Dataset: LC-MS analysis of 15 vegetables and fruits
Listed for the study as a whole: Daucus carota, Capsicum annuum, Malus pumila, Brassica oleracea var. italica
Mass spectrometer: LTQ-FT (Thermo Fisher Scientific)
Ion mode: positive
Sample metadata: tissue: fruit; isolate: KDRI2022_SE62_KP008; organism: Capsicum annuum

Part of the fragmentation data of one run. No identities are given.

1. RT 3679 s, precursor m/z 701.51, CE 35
mz;intensity
237.30;15
333.06;15
377.45;15
405.35;23
451.73;14
473.56;14
555.33;15
571.30;29
665.40;44
683.51;100

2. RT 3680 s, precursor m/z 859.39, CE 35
mz;intensity
255.35;31
314.31;26
395.35;27
431.33;37
599.40;40
679.56;24
743.41;23
755.61;24
823.40;89
841.57;100

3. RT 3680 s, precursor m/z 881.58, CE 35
mz;intensity
573.44;11
574.51;9
683.51;7
684.49;18
701.41;100
702.49;88
719.50;35
720.59;26
863.50;18
864.44;35

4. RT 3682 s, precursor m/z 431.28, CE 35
mz;intensity
173.01;11
189.13;14
229.12;10
257.16;18
267.24;13
285.19;26
301.19;10
377.29;14
395.31;58
413.19;100

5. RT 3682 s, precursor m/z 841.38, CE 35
mz;intensity
267.15;24
285.11;25
413.38;60
533.32;38
643.35;56
661.22;76
679.23;76
787.32;21
805.17;33
823.17;100

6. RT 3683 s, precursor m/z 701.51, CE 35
mz;intensity
269.24;13
321.34;14
391.42;12
521.40;17
553.43;45
571.58;25
621.53;12
639.57;15
665.38;71
683.44;100

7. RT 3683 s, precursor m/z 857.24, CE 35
mz;intensity
275.40;15
302.86;32
515.06;17
645.50;57
649.30;37
685.16;13
758.73;44
839.16;100

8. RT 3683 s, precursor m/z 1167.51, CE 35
mz;intensity
1033.81;100
1123.30;62

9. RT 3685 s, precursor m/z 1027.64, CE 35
mz;intensity
425.24;18
525.47;16
591.20;15
665.39;22
675.58;14
701.47;100
717.64;17
847.46;52
881.52;44
1009.45;36

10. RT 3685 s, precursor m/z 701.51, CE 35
mz;intensity
521.31;9
553.65;17
555.53;11
571.46;16
609.50;9
637.46;8
639.63;9
647.52;10
665.47;51
683.49;100

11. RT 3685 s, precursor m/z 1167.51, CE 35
mz;intensity
1167.68;100

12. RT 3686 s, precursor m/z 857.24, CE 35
mz;intensity
267.31;36
289.25;10
408.68;55
411.05;23
609.09;10
694.74;100
695.59;36
786.55;31
813.80;16
821.60;23

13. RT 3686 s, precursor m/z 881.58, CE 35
mz;intensity
554.56;11
684.74;9
701.43;14
702.50;100
720.48;34
828.53;6
838.74;7
846.54;7
863.99;13
864.65;35

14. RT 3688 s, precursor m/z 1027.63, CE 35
mz;intensity
435.53;27
547.62;33
591.54;27
767.49;33
863.85;58
983.46;69
1009.12;42
1027.77;100

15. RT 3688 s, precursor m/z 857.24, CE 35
mz;intensity
305.38;63
393.33;33
710.58;48
798.90;100
813.41;59
815.49;74
838.56;90

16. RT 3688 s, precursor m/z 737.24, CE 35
mz;intensity
283.12;41
337.17;46
348.04;34
403.45;44
413.55;32
519.37;46
550.44;38
574.25;40
693.50;62
719.35;100

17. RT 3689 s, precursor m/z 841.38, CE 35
mz;intensity
267.13;54
277.24;56
284.87;95
414.32;84
534.25;78
576.19;63
599.62;98
797.59;52
798.73;71
824.44;100

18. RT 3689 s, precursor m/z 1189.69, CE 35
mz;intensity
746.33;46
755.48;16
905.32;15
945.98;29
979.81;20
999.25;19
1061.18;17
1129.69;15
1145.54;100
1189.72;16

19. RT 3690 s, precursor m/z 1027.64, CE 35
mz;intensity
327.43;52
887.76;22
983.55;87
1027.76;100

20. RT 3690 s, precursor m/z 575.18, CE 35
mz;intensity
197.07;31
326.45;27
369.28;26
377.08;34
395.02;30
411.20;30
413.23;42
429.30;52
556.58;100
557.39;95

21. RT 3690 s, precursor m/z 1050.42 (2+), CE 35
mz;intensity
619.55;81
631.22;27
677.53;51
748.47;19
777.44;89
829.53;100
903.77;96

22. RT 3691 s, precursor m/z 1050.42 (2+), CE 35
mz;intensity
475.39;91
516.43;50
563.45;46
621.24;17
633.48;41
710.51;59
730.11;100
747.52;84
748.44;35
778.42;33

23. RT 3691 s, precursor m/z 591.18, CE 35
mz;intensity
293.21;29
335.45;40
393.28;50
411.37;39
546.39;31
547.29;36
563.38;44
571.92;48
572.55;38
573.45;100

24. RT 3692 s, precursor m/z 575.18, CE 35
mz;intensity
249.02;26
285.28;18
358.87;57
394.86;68
411.26;27
413.00;32
429.32;28
531.52;22
538.69;40
557.06;100

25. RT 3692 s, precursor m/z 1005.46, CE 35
mz;intensity
393.26;27
539.58;76
549.37;48
843.50;100
894.50;23
919.67;50
1005.37;27

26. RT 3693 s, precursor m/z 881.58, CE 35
mz;intensity
299.31;25
445.36;23
507.53;21
588.80;23
616.56;55
665.52;49
701.32;79
719.71;23
837.65;63
863.23;100

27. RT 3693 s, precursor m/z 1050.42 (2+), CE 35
mz;intensity
393.19;40
619.64;99
632.26;32
699.68;34
703.09;35
747.66;100
777.68;61
778.51;41
846.58;51
903.55;88

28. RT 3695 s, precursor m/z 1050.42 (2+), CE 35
mz;intensity
465.43;50
619.24;14
634.38;13
744.91;12
756.57;43
777.41;100
779.45;12
903.65;47
938.65;32
976.61;20

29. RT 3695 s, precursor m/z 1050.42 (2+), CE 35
mz;intensity
596.07;43
619.45;38
657.22;38
726.30;41
777.61;100
868.46;81
882.49;54
904.44;43
1030.31;52
1175.84;62

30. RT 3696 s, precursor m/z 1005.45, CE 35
mz;intensity
524.63;27
577.37;19
648.07;12
663.21;14
968.65;8
969.64;20
987.26;100

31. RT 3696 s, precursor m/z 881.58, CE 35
mz;intensity
269.21;8
405.49;8
417.11;7
435.05;9
497.31;7
683.28;19
701.48;100
719.53;13
862.93;12
863.57;14

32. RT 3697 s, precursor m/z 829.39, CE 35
mz;intensity
250.11;100
291.11;13
293.09;29
338.30;10
356.16;35
474.18;67
499.99;10
619.18;72
723.40;80
811.38;33

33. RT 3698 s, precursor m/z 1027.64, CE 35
mz;intensity
600.04;82
701.30;48
702.43;100
809.96;72
848.21;47
882.65;79
911.32;56
974.49;85
991.40;60
992.59;39

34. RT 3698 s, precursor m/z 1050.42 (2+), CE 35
mz;intensity
551.40;20
749.42;72
770.34;34
775.25;61
778.11;47
779.38;36
945.71;62
1006.50;58
1032.74;100
1033.83;55

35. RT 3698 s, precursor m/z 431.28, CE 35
mz;intensity
189.13;14
258.32;17
285.28;20
286.28;26
302.24;13
368.31;13
370.24;15
396.27;44
413.58;18
414.25;100

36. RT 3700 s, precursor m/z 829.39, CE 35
mz;intensity
250.17;100
291.10;17
293.11;41
338.20;11
356.14;43
474.11;72
602.20;19
619.27;99
723.40;100
811.37;34

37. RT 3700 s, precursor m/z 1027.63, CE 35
mz;intensity
378.30;18
407.22;41
451.90;18
594.44;21
614.67;31
629.21;38
866.24;66
882.43;100
883.45;85
1010.27;22

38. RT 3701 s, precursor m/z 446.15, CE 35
mz;intensity
208.01;11
230.77;29
248.96;100
266.59;10
357.00;12
392.70;35
394.08;20
403.05;11
410.60;22
428.39;40

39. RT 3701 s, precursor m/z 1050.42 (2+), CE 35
mz;intensity
454.51;42
550.96;56
629.49;41
679.40;66
778.09;32
889.58;40
977.20;96
1033.56;100
1039.25;99
1510.43;79

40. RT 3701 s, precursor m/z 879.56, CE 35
mz;intensity
393.26;23
399.02;20
615.04;17
616.94;15
683.08;16
683.70;12
701.47;100
719.54;22
845.63;11
863.21;37

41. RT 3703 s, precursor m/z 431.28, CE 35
mz;intensity
173.06;15
189.15;27
229.16;13
257.21;26
267.11;22
285.12;40
301.12;16
377.32;14
395.17;56
413.19;100

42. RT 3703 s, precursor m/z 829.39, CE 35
mz;intensity
250.11;86
291.16;25
293.03;31
338.25;13
356.16;33
474.16;67
602.25;19
619.18;100
723.42;85
811.34;25

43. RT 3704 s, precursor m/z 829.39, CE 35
mz;intensity
250.12;100
291.07;26
293.11;35
356.11;36
474.17;74
619.19;81
620.29;36
723.37;73
724.36;35
811.37;21

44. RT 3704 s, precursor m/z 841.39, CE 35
mz;intensity
372.61;56
413.24;66
515.50;50
625.47;45
687.71;89
720.43;33
770.11;52
795.19;39
822.87;45
823.64;100

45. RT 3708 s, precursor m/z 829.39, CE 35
mz;intensity
250.12;100
293.12;30
356.10;35
474.12;66
475.22;19
619.17;57
620.30;37
723.32;60
724.44;40
811.39;20

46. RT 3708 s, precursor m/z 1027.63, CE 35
mz;intensity
382.51;23
475.09;21
725.78;31
758.76;22
800.90;31
830.81;19
848.34;22
926.05;40
938.11;100
1010.34;35

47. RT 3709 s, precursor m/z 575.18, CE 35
mz;intensity
358.81;42
393.27;44
395.04;86
411.18;40
413.15;100
494.73;38
538.89;65
539.59;39
556.58;94
557.26;64

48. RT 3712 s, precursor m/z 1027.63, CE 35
mz;intensity
529.68;48
553.14;51
570.21;25
683.43;50
701.51;100
749.50;36
863.15;65
955.58;43
983.67;28
1009.79;67

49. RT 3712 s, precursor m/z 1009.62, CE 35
mz;intensity
413.44;80
541.58;29
565.51;38
683.38;66
721.23;73
770.65;33
829.43;52
863.59;100
873.33;38
991.38;51

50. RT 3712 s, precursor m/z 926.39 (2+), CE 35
mz;intensity
463.12;11
867.51;16
879.17;17
882.55;100
890.46;30

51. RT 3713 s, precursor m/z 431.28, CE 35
mz;intensity
230.26;28
258.27;41
267.14;30
268.33;30
284.24;30
285.28;45
286.24;64
368.41;37
396.35;88
414.28;100

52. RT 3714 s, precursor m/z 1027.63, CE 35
mz;intensity
349.70;58
557.73;59
681.18;36
701.64;100
791.60;33
827.29;36
845.66;45
847.60;87
865.57;33
881.00;50

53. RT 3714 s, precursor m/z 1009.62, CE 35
mz;intensity
413.23;37
555.41;41
559.32;31
683.65;37
721.25;54
829.52;25
845.34;44
847.34;57
863.57;100
973.47;30

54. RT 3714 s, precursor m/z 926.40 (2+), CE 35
mz;intensity
794.78;100

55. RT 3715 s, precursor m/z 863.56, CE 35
mz;intensity
267.32;37
285.28;42
413.33;100
561.67;30
575.43;92
683.50;40
701.59;36
727.55;55
845.12;41
845.79;73

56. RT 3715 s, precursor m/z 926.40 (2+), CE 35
mz;intensity
559.03;40
602.64;63
625.29;100
716.60;94
760.75;17
767.33;61
781.38;75
887.63;74
927.99;29
944.69;52

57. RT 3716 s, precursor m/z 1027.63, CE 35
mz;intensity
378.15;35
381.39;29
401.47;36
575.99;35
701.40;53
865.35;100
881.60;39
991.79;31
1009.75;68
1027.57;36

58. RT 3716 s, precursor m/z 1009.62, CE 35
mz;intensity
413.39;100
431.30;26
439.45;34
555.31;23
559.27;47
647.28;35
701.51;46
721.44;37
863.54;82
991.80;25

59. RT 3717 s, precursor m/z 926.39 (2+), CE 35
mz;intensity
581.31;100
780.41;80

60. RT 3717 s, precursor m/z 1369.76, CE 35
mz;intensity
613.35;22
907.33;26
1029.71;55
1222.66;34
1350.79;100

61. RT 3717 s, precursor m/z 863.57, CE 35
mz;intensity
267.25;42
271.19;25
285.15;32
413.22;68
481.13;27
555.63;23
575.33;34
683.57;44
701.59;100
727.53;23

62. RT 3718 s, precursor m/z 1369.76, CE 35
mz;intensity
561.58;31
1029.28;18
1029.92;100
1325.69;22
1350.52;83

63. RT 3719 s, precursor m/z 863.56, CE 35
mz;intensity
279.18;44
285.17;80
413.13;50
573.54;46
575.32;100
683.38;41
701.54;97
713.44;34
727.36;36
845.58;47

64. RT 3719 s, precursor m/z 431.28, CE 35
mz;intensity
173.07;34
224.19;23
258.29;37
267.17;36
285.30;39
286.29;54
370.29;33
396.24;42
413.15;29
414.24;100

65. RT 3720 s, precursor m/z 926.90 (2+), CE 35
mz;intensity
393.05;58
487.44;65
559.26;54
587.48;15
599.53;42
617.74;48
742.80;41
883.38;38
908.79;27
909.62;100

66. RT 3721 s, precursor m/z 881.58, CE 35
mz;intensity
325.38;10
337.18;9
393.24;13
573.65;13
639.70;13
682.99;20
701.66;100
719.77;24
845.14;11
863.35;14

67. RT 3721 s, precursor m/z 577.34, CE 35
mz;intensity
267.11;7
283.19;8
285.07;11
377.27;13
395.25;36
413.25;41
431.19;48
523.34;19
541.22;46
559.27;100

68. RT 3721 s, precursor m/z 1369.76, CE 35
mz;intensity
637.58;65
823.32;43
941.53;30
1029.58;100
1332.88;92

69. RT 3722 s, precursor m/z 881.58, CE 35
mz;intensity
394.99;11
612.74;10
660.67;10
662.31;17
665.57;10
666.69;14
702.33;100
719.90;11
846.66;20
864.72;31

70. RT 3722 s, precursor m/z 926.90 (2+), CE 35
mz;intensity
458.40;35
478.20;24
526.28;29
552.25;54
601.32;26
721.02;90
763.91;50
765.61;25
809.37;100
894.39;18

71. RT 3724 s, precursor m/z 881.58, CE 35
mz;intensity
319.52;44
459.13;47
501.37;37
513.50;43
639.29;32
639.89;40
701.50;78
719.70;33
735.51;35
863.13;100

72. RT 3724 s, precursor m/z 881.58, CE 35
mz;intensity
347.35;11
540.36;13
666.46;12
683.98;31
702.59;100
719.59;18
720.62;17
785.91;18
836.51;14
864.62;98

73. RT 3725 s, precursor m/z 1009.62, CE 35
mz;intensity
413.19;51
560.14;50
575.49;83
684.53;83
702.48;79
721.37;57
846.36;76
848.59;52
863.57;60
864.64;100

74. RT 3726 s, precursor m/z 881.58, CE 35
mz;intensity
471.47;13
645.59;15
665.49;55
683.33;45
701.46;100
719.21;23
787.42;17
837.30;18
863.15;32
863.78;21

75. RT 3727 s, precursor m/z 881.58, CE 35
mz;intensity
284.46;11
619.53;16
684.48;15
701.73;42
702.66;100
720.42;95
726.68;15
736.58;20
845.87;18
864.52;63

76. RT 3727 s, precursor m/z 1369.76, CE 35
mz;intensity
722.14;100
1223.77;62

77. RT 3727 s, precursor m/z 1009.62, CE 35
mz;intensity
413.34;61
414.44;29
502.22;30
537.52;36
559.40;56
722.45;49
830.77;37
863.50;100
864.51;71
992.32;39

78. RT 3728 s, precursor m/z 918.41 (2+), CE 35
mz;intensity
504.59;47
630.55;100
711.30;41
746.78;20

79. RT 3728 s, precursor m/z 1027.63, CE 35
mz;intensity
384.58;40
592.50;40
637.84;44
649.39;40
700.69;100
702.51;48
716.53;40
800.73;94
847.19;43
1010.71;51

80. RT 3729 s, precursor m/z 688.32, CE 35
mz;intensity
230.94;18
255.25;21
283.29;24
301.20;94
316.94;14
319.16;13
334.95;100
617.04;40
635.01;11
669.34;7

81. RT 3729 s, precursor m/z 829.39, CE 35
mz;intensity
250.19;100
265.05;10
291.06;24
293.17;36
356.22;28
474.11;76
602.34;16
619.21;92
723.43;80
811.47;24

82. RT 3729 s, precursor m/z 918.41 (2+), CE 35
mz;intensity
431.03;10
612.56;10
704.45;100
747.23;13
809.07;68
845.10;21
955.07;17
1223.10;22
1347.05;22
1493.30;13

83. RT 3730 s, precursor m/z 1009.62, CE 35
mz;intensity
413.23;100
414.41;35
575.49;26
702.72;26
722.28;28
830.45;31
848.76;52
853.99;46
863.50;28
864.52;90

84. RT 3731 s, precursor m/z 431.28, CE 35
mz;intensity
189.15;18
257.23;28
267.25;39
283.13;26
285.25;72
367.31;15
369.34;20
377.33;28
395.25;76
413.32;100

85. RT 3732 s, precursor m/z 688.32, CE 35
mz;intensity
230.98;21
255.26;22
283.16;21
299.00;18
301.22;100
316.97;20
319.22;17
334.97;97
617.12;43
635.09;27

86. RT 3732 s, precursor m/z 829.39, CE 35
mz;intensity
250.17;73
291.16;25
293.01;21
355.59;17
356.23;21
474.18;50
602.17;15
619.29;100
723.35;72
811.32;19

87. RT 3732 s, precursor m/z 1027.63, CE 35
mz;intensity
522.55;41
554.09;27
560.52;22
700.77;36
848.37;29
849.01;29
866.60;36
984.52;100
992.56;84
1009.62;41

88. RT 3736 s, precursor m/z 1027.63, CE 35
mz;intensity
297.34;83
365.31;94
512.49;79
701.06;53
719.48;89
850.50;41
864.61;56
866.62;100
882.12;56
1010.21;96

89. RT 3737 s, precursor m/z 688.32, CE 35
mz;intensity
231.04;16
255.06;30
283.25;22
301.26;94
316.92;27
319.20;27
334.98;100
617.19;40
635.19;32
652.74;14

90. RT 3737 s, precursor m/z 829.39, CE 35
mz;intensity
250.12;100
291.16;16
292.95;40
338.29;10
356.12;34
474.26;71
602.28;10
619.27;68
723.40;75
811.42;20

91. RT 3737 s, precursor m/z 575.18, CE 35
mz;intensity
315.20;16
377.06;34
394.92;100
411.27;22
412.64;31
413.40;68
520.99;21
539.27;27
556.78;47
557.45;20

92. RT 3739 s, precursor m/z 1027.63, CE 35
mz;intensity
347.28;78
367.15;55
384.28;27
412.44;41
414.37;47
663.74;100
829.50;30
865.80;32
880.88;86
970.85;41

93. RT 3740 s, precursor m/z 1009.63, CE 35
mz;intensity
413.26;80
559.40;32
575.34;27
683.59;37
701.44;35
721.42;26
829.60;24
847.45;27
863.39;100
991.62;51

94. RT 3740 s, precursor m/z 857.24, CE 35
mz;intensity
423.45;75
447.15;57
657.59;43
697.39;26
753.04;20
815.25;32
838.66;100

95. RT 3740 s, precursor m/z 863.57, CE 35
mz;intensity
267.17;55
269.15;35
285.14;40
413.37;100
573.57;36
575.38;51
683.34;59
701.45;58
727.53;69
845.67;68

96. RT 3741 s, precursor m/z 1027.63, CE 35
mz;intensity
421.37;100
851.26;28
948.88;51

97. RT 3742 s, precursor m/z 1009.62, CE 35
mz;intensity
413.28;41
555.55;30
559.30;28
575.38;24
683.51;30
721.30;27
829.48;32
847.63;37
863.45;100
991.48;32

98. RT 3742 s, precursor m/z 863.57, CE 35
mz;intensity
267.15;46
413.20;54
573.38;32
575.35;84
683.48;59
701.16;74
701.76;47
714.51;31
727.20;92
845.34;100

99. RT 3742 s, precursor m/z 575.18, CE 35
mz;intensity
229.23;16
267.14;26
285.21;16
359.02;29
376.80;15
395.12;40
413.25;100
538.53;13
556.57;18
557.29;21

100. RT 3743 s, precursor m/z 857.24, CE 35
mz;intensity
361.20;49
477.47;49
591.35;88
694.69;100

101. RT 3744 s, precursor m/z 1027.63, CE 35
mz;intensity
703.84;13
778.11;23
1009.70;49
1027.67;100

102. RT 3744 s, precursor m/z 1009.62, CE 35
mz;intensity
413.34;83
573.31;31
575.25;30
683.43;40
701.46;29
721.34;71
829.54;30
847.50;54
863.51;100
991.58;49

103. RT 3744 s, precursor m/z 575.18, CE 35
mz;intensity
229.15;19
257.12;12
267.16;23
285.28;12
359.05;13
394.96;28
413.27;100
538.98;18
556.44;15
557.24;23

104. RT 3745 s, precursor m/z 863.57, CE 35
mz;intensity
267.24;40
285.12;33
413.30;64
555.39;18
573.40;18
575.32;100
683.64;37
701.49;58
727.36;22
845.65;41

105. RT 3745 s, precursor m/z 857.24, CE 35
mz;intensity
249.25;21
385.23;25
446.52;71
505.49;21
673.45;33
695.58;50
705.40;15
756.29;47
812.26;51
821.28;100

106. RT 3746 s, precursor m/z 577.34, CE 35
mz;intensity
267.22;10
285.20;16
369.31;10
377.36;15
395.23;46
413.24;43
431.23;50
523.29;22
541.21;43
559.23;100

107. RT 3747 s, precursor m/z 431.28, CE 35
mz;intensity
258.27;41
265.20;32
266.18;37
267.50;25
284.27;40
285.33;38
286.29;69
396.35;34
413.93;100
414.77;34

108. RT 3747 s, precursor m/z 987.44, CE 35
mz;intensity
369.23;29
411.46;17
413.26;55
559.32;25
679.23;25
721.31;25
841.47;43
943.31;100
969.43;78
987.68;19

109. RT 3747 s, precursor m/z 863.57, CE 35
mz;intensity
285.29;79
413.27;95
414.31;64
555.42;68
575.14;100
576.25;57
701.55;53
728.37;92
845.57;81
846.69;74

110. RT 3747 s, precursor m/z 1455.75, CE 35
mz;intensity
683.24;55
1071.51;40
1115.52;74
1410.52;100

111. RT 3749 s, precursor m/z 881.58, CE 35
mz;intensity
435.07;6
573.50;7
615.15;7
639.50;11
665.67;7
683.33;29
701.39;100
719.36;36
845.29;7
863.48;38

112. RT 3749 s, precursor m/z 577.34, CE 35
mz;intensity
267.23;10
285.27;17
349.42;9
377.33;10
395.23;40
413.32;47
431.22;51
523.28;19
541.32;50
559.31;100

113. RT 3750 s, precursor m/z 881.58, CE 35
mz;intensity
556.50;11
640.49;10
666.24;14
683.49;11
684.54;42
701.43;53
702.53;100
719.42;17
720.53;36
864.45;69

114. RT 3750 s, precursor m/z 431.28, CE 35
mz;intensity
257.27;39
258.20;31
265.37;36
267.26;29
268.25;29
284.22;30
285.19;73
286.18;65
396.33;57
414.29;100

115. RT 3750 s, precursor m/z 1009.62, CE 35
mz;intensity
413.32;85
414.56;45
556.47;39
559.33;30
575.87;27
684.28;29
847.43;29
848.53;37
863.23;60
864.41;100

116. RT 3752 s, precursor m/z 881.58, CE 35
mz;intensity
435.16;31
571.50;24
579.52;15
633.07;21
653.08;20
665.36;16
683.46;39
701.49;100
719.57;28
863.12;19

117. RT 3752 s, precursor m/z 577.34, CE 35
mz;intensity
251.10;9
257.20;10
285.24;18
377.25;15
395.35;38
413.22;47
431.14;42
523.34;22
541.21;44
559.32;100

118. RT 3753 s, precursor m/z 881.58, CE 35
mz;intensity
398.91;18
490.92;22
653.48;17
654.66;19
657.72;18
672.23;22
683.47;18
702.49;100
720.52;15
838.52;25
